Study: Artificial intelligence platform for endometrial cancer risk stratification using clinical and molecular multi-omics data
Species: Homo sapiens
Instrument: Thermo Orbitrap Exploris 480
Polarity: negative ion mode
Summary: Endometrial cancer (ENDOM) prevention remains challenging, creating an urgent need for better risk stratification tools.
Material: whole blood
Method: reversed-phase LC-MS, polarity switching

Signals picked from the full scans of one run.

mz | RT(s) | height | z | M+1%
185.118 | 370 | 1.3e6 | 1 | 13
357.101 | 370 | 1.1e6 | 1 | 17
229.144 | 370 | 1.0e6 | - | -
126.996 | 370 | 9.2e5 | - | -
376.115 | 370 | 5.7e5 | - | -
539.250 | 371 | 4.8e6 | 1 | 28
421.060 | 371 | 2.0e6 | 1 | 20
255.114 | 371 | 1.8e6 | 1 | 18
464.302 | 371 | 1.4e6 | 1 | 33
462.286 | 371 | 1.1e6 | 1 | 28
310.108 | 372 | 5.8e5 | - | -
240.913 | 372 | 6.4e6 | 1 | 6
219.139 | 372 | 4.9e6 | 1 | 17
345.132 | 372 | 1.8e6 | 1 | 19
401.200 | 372 | 1.4e6 | 1 | 20
305.023 | 372 | 1.3e6 | - | -
160.957 | 372 | 1.1e6 | - | -
244.907 | 372 | 1.0e6 | - | -
511.255 | 372 | 9.0e5 | - | -
319.106 | 372 | 8.3e5 | - | -
493.244 | 372 | 8.0e5 | 1 | 33
218.131 | 372 | 6.5e5 | - | -
162.954 | 372 | 6.3e5 | - | -
443.171 | 372 | 5.8e5 | - | -
268.068 | 372 | 5.7e5 | - | -
337.039 | 373 | 5.5e6 | 1 | 15
267.015 | 373 | 2.8e6 | 2 | 29
525.270 | 373 | 2.4e6 | 1 | 29
271.155 | 373 | 2.1e6 | 1 | 15
225.077 | 373 | 1.8e6 | 1 | 12
453.086 | 373 | 1.7e6 | 1 | 24
257.082 | 373 | 1.6e6 | - | -
216.966 | 373 | 9.2e5 | - | -
298.000 | 373 | 9.2e5 | - | -
244.080 | 373 | 7.9e5 | - | -
307.119 | 373 | 7.5e5 | - | -
181.087 | 373 | 7.2e5 | - | -
113.097 | 373 | 7.0e5 | - | -
694.287 | 373 | 5.6e5 | 1 | 33
411.185 | 374 | 5.2e6 | 1 | 22
